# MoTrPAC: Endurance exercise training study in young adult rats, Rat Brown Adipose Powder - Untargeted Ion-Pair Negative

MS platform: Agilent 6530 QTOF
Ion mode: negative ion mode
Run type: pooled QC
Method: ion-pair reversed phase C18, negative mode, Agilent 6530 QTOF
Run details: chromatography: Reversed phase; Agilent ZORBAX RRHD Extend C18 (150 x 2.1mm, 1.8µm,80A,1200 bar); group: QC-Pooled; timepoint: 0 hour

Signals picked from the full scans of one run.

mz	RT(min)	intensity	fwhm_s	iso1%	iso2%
489.056	6.93	5.2e3	5	-	-
330.025	6.93	4.9e3	5	-	-
324.009	6.93	4.5e3	7	-	-
263.989	6.93	4.3e3	5	-	-
1087.021	6.93	3.8e3	6	41	-
281.960	6.93	3.8e3	6	-	-
437.028	6.93	3.8e3	5	-	-
544.032	6.93	3.7e3	4	-	-
335.046	6.93	3.7e3	3	-	-
423.986	6.93	3.0e3	8	-	-
283.956	6.93	2.5e3	5	-	-
448.000	6.93	2.4e3	6	-	-
534.252	6.93	2.4e3	4	-	-
584.270	6.93	2.2e3	5	-	-
530.002	6.93	2.2e3	5	-	-
519.033	6.93	2.1e3	5	-	-
560.306	6.93	2.1e3	4	-	-
442.018	6.93	2.1e3	7	-	-
363.963	6.93	2.1e3	5	-	-
555.034	6.95	7.5e3	6	-	-
250.996	6.95	7.4e3	7	-	-
533.052	6.95	6.3e3	6	27	19
372.048	6.95	6.0e3	7	-	-
381.998	6.95	2.9e3	4	-	-
577.016	6.95	2.8e3	8	-	-
124.008	6.95	2.7e3	7	-	-
560.023	6.95	2.7e3	10	-	-
324.088	6.95	2.5e3	10	-	-
426.026	6.95	2.4e3	14	-	-
285.977	6.95	2.4e3	5	-	-
571.003	6.95	2.4e3	6	-	-
465.955	6.95	2.3e3	7	-	-
445.966	6.95	2.1e3	8	-	-
733.061	6.96	9.3e3	6	27	20
455.146	6.96	9.0e3	4	-	-
755.043	6.96	8.0e3	6	28	17
299.994	6.96	5.6e3	4	-	-
485.981	6.96	4.0e3	10	-	-
403.977	6.96	4.0e3	8	-	-
667.082	6.96	3.5e3	6	-	-
477.129	6.96	3.1e3	5	-	-
777.026	6.96	2.9e3	7	-	-
409.993	6.96	2.5e3	9	-	-
399.978	6.96	2.3e3	12	-	-
464.000	6.96	2.1e3	9	-	-
507.976	6.96	2.1e3	15	-	-
310.103	6.98	6.5e3	6	-	-
372.961	6.98	4.3e3	13	-	-
701.113	6.98	3.9e3	5	36	-
521.985	6.98	3.7e3	4	-	-
689.065	6.98	2.9e3	7	-	-
386.090	6.98	2.1e3	7	-	-
460.133	6.98	2.1e3	5	-	-
434.023	6.98	2.0e3	5	-	-
290.959	7.00	5.0e3	10	-	-
780.177	7.00	4.8e3	6	24	-
394.030	7.00	2.7e3	9	-	-
304.983	7.00	2.4e3	10	-	-
422.094	7.00	2.1e3	4	-	-
110.986	7.01	3.8e3	7	-	-
454.963	7.01	3.4e3	11	-	-
296.974	7.01	3.1e3	11	-	-
392.105	7.01	2.6e3	6	42	-
283.998	7.03	7.5e3	6	20	-
288.059	7.03	4.3e3	6	-	-
266.077	7.03	3.4e3	6	-	-
318.048	7.03	3.3e3	4	-	-
370.062	7.03	2.2e3	5	-	-
356.087	7.03	2.0e3	4	-	-
140.083	7.05	8.4e3	5	-	-
269.051	7.05	4.7e3	6	-	-
364.045	7.05	3.4e3	6	-	-
300.010	7.05	2.3e3	10	-	-
282.042	7.05	2.3e3	6	-	-
378.069	7.05	2.1e3	6	-	-
472.935	7.05	2.1e3	11	-	-
206.055	7.05	2.0e3	5	-	-
291.078	7.06	5.4e3	6	-	-
342.064	7.06	2.1e3	6	-	-
99.926	7.08	3.9e3	9	-	-
392.965	7.08	3.2e3	19	-	-
134.895	7.08	2.8e3	9	-	-
119.948	7.08	2.8e3	12	-	-
356.994	7.08	2.7e3	13	-	-
580.987	7.10	4.0e3	10	-	-
434.952	7.10	4.0e3	9	-	-
400.980	7.10	3.7e3	14	-	-
432.981	7.10	3.4e3	8	-	-
243.028	7.10	3.2e3	5	-	-
556.969	7.10	3.1e3	11	36	-
282.957	7.10	2.9e3	9	-	-
368.153	7.10	2.6e3	10	-	-
715.129	7.10	2.4e3	5	-	-
511.019	7.10	2.3e3	7	-	-
476.961	7.10	2.0e3	13	-	-
340.996	7.11	8.9e3	11	-	-
398.982	7.11	8.4e3	10	-	-
132.924	7.11	6.9e3	10	-	-
463.012	7.11	6.7e3	9	-	-
498.985	7.11	6.0e3	9	-	-
